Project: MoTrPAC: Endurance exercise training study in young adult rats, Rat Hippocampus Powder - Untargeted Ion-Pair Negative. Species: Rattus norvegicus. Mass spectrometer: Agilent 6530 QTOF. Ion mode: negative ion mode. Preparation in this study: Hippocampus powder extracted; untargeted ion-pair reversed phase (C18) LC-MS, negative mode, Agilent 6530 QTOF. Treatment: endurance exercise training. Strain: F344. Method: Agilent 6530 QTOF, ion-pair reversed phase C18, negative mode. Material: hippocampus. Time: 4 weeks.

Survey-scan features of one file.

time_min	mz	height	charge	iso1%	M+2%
5.87	385.062	2.0e3	-	-	-
5.87	506.113	1.8e3	-	-	-
5.87	540.119	1.5e3	-	-	-
5.87	330.080	1.4e3	-	-	-
5.89	102.976	5.0e3	-	-	-
5.89	87.009	5.0e3	-	-	-
5.89	576.131	2.3e3	-	-	-
5.89	57.035	2.0e3	-	-	-
5.89	484.131	2.0e3	-	-	-
5.89	59.015	1.9e3	-	-	-
5.89	553.038	1.1e3	-	-	-
5.91	429.058	3.7e3	-	-	-
5.91	1023.978	2.8e3	-	-	-
5.91	1135.335	1.9e3	1	43	-
5.91	437.070	1.7e3	-	-	-
5.91	421.074	1.6e3	-	-	-
5.91	738.162	1.6e3	-	-	-
5.92	401.057	1.7e3	-	-	-
5.92	259.013	1.4e3	-	-	-
5.92	1112.021	1.3e3	-	-	-
5.92	383.045	1.3e3	-	-	-
5.94	298.024	4.4e3	-	-	-
5.94	504.051	3.1e3	-	-	-
5.94	624.010	3.0e3	1	44	-
5.94	444.819	2.9e3	-	-	-
5.94	407.078	2.7e3	-	-	-
5.94	1017.966	1.7e3	-	-	-
5.94	484.092	1.7e3	-	-	-
5.94	759.724	1.3e3	-	-	-
5.94	662.755	1.2e3	-	-	-
5.94	857.702	1.1e3	-	-	-
5.94	564.778	1.1e3	-	-	-
5.96	541.789	4.3e3	1	26	-
5.96	888.629	3.6e3	-	-	-
5.96	443.811	3.0e3	-	-	-
5.96	820.965	2.9e3	1	22	-
5.96	512.834	2.6e3	-	-	-
5.96	414.859	2.5e3	-	-	-
5.96	790.652	2.0e3	-	-	-
5.96	778.022	1.8e3	-	-	-
5.96	602.028	1.2e3	-	-	-
5.97	684.831	3.2e3	-	-	-
5.97	510.858	2.5e3	-	-	-
5.97	737.741	2.4e3	-	-	-
5.97	610.812	1.7e3	-	-	-
5.97	196.951	1.3e3	-	-	-
5.99	716.139	3.8e3	-	-	-
5.99	388.065	2.2e3	-	-	-
5.99	608.836	1.9e3	-	-	-
5.99	706.811	1.6e3	-	-	-
6.01	618.161	4.2e3	1	23	-
6.01	314.906	3.7e3	-	-	-
6.01	216.929	2.5e3	-	-	-
6.01	728.794	2.2e3	-	-	-
6.01	836.096	1.8e3	-	-	-
6.01	934.076	1.4e3	-	-	-
6.01	590.094	1.3e3	-	-	-
6.01	897.980	1.3e3	-	-	-
6.02	428.848	2.6e3	-	-	-
6.04	842.736	3.9e3	-	-	-
6.04	611.144	1.6e3	-	-	-
6.04	848.753	1.4e3	-	-	-
6.04	762.733	1.3e3	-	-	-
6.04	860.711	1.2e3	-	-	-
6.06	956.975	3.0e3	-	-	-
6.06	956.680	1.2e3	-	-	-
6.07	646.783	3.4e3	-	-	-
6.07	962.695	1.9e3	-	-	-
6.07	750.777	1.7e3	-	-	-
6.09	434.865	2.3e3	-	-	-
6.09	858.703	1.1e3	-	-	-
6.11	124.992	2.3e3	-	-	-
6.11	864.718	2.3e3	-	-	-
6.12	652.800	2.4e3	-	-	-
6.12	553.138	1.5e3	-	-	-
6.12	548.808	1.3e3	-	-	-
6.14	957.970	4.0e3	-	-	-
6.14	766.742	1.1e3	-	-	-
6.19	694.894	2.8e3	-	-	-
6.19	574.934	2.7e3	-	-	-
6.19	596.918	2.0e3	-	-	-
6.19	378.982	1.8e3	-	-	-
6.19	590.902	1.7e3	-	-	-
6.19	808.836	1.5e3	-	-	-
6.19	155.866	1.4e3	-	-	-
6.19	688.878	1.3e3	-	-	-
6.19	906.814	1.1e3	-	-	-
6.21	476.958	3.7e3	-	-	-
6.21	830.820	1.1e3	-	-	-
6.22	856.948	3.8e3	1	21	-
6.22	758.969	3.8e3	1	23	-
6.22	736.987	3.3e3	1	21	-
6.22	1018.999	2.9e3	1	31	-
6.22	899.040	2.6e3	1	34	-
6.22	850.928	2.1e3	-	-	-
6.22	976.906	2.0e3	-	-	-
6.22	814.852	2.0e3	-	-	-
6.22	970.889	1.9e3	-	-	-
6.22	1132.940	1.8e3	-	-	-
6.22	135.895	1.7e3	-	-	-
6.22	1040.982	1.6e3	-	-	-
6.22	1012.983	1.6e3	-	-	-
6.22	872.913	1.3e3	-	-	-
6.22	716.876	1.3e3	-	-	-
6.24	779.081	4.1e3	1	25	13
6.24	357.000	3.0e3	-	-	-
6.24	1138.956	2.0e3	-	-	-
6.24	1034.967	1.9e3	-	-	-
6.24	1181.051	1.8e3	1	34	-
6.24	752.954	1.8e3	1	28	-
6.24	878.930	1.7e3	-	-	-
6.24	1175.035	1.6e3	-	-	-
6.26	541.034	4.4e3	1	18	-
6.26	921.022	4.3e3	1	24	-
6.26	1083.076	2.6e3	1	47	18
6.26	823.045	1.8e3	1	30	-
6.26	153.869	1.6e3	-	-	-
6.26	915.005	1.5e3	-	-	-
6.29	654.978	1.3e3	-	-	-
6.37	660.994	1.4e3	-	-	-
6.37	521.063	1.2e3	-	-	-
6.37	477.032	1.1e3	-	-	-
6.42	243.968	2.0e3	-	-	-
6.44	1011.031	2.8e3	-	-	-
6.50	406.318	2.5e3	1	23	-
6.52	89.025	3.9e3	-	-	-
6.52	419.049	2.4e3	-	-	-
6.52	425.065	1.1e3	-	-	-
6.54	307.033	1.1e3	-	-	-
6.55	499.015	1.2e3	-	-	-
6.57	525.072	3.3e3	-	-	-
6.57	801.065	2.3e3	-	-	-
6.57	571.043	1.8e3	-	-	-
6.57	823.045	1.5e3	-	-	-
6.57	831.074	1.4e3	-	-	-
6.57	771.053	1.4e3	-	-	-
6.57	346.989	1.3e3	-	-	-
6.57	807.084	1.2e3	-	-	-
6.57	229.012	1.1e3	-	-	-
6.59	489.042	4.7e3	1	17	-
6.59	549.062	4.6e3	-	-	-
6.59	579.074	3.7e3	-	-	-
6.59	371.036	2.6e3	-	-	-
6.59	639.010	2.3e3	-	-	-
6.59	201.038	1.7e3	-	-	-
6.59	921.022	1.7e3	-	-	-
6.59	660.995	1.6e3	-	-	-
6.59	1040.985	1.2e3	-	-	-
6.60	483.049	2.6e3	-	-	-
6.60	943.006	1.4e3	-	-	-
6.60	780.954	1.3e3	-	-	-
6.60	669.017	1.2e3	-	-	-
6.60	477.035	1.2e3	-	-	-
6.60	609.083	1.1e3	-	-	-
6.60	543.097	1.1e3	-	-	-
6.62	541.035	4.5e3	1	19	-
6.62	358.948	3.1e3	-	-	-
6.62	601.054	1.8e3	-	-	-
6.62	485.094	1.4e3	-	-	-
6.62	758.969	1.2e3	-	-	-
6.64	59.015	1.2e3	-	-	-
6.64	319.044	1.2e3	-	-	-
6.64	547.051	1.1e3	-	-	-
6.65	981.020	3.9e3	-	-	-
6.65	116.928	1.7e3	-	-	-
6.65	135.030	1.2e3	-	-	-
6.65	289.032	1.2e3	-	-	-
6.67	550.993	2.3e3	-	-	-
6.67	864.950	1.3e3	-	-	-
6.67	1037.936	1.2e3	-	-	-
6.69	453.019	4.2e3	-	-	-
6.69	713.048	3.5e3	-	-	-
6.69	647.016	3.2e3	-	-	-
6.69	907.044	2.5e3	-	-	-
6.69	744.989	2.2e3	-	-	-
6.69	938.985	1.9e3	-	-	-
6.69	268.983	1.8e3	-	-	-
6.69	841.008	1.8e3	-	-	-
6.69	461.048	1.4e3	-	-	-
6.69	1036.960	1.4e3	-	-	-
6.69	995.055	1.3e3	-	-	-
6.69	760.956	1.2e3	-	-	-
6.70	78.960	3.3e3	-	-	-
6.70	1013.022	2.9e3	-	-	-
6.70	917.002	2.6e3	-	-	-
6.70	985.019	2.0e3	-	-	-
6.70	834.996	1.8e3	-	-	-
6.70	1104.981	1.7e3	1	56	-
6.70	1126.967	1.5e3	-	-	-
6.70	641.000	1.5e3	-	-	-
6.70	1051.949	1.4e3	-	-	-
6.70	1028.982	1.3e3	-	-	-
6.70	664.994	1.2e3	-	-	-
6.70	932.971	1.2e3	-	-	-
6.70	421.068	1.1e3	-	-	-
6.72	897.007	3.7e3	1	37	-
6.72	1185.034	3.0e3	1	30	21
6.72	1179.017	2.3e3	-	-	-
6.72	1110.996	2.2e3	-	-	-
6.72	766.969	1.7e3	-	-	-
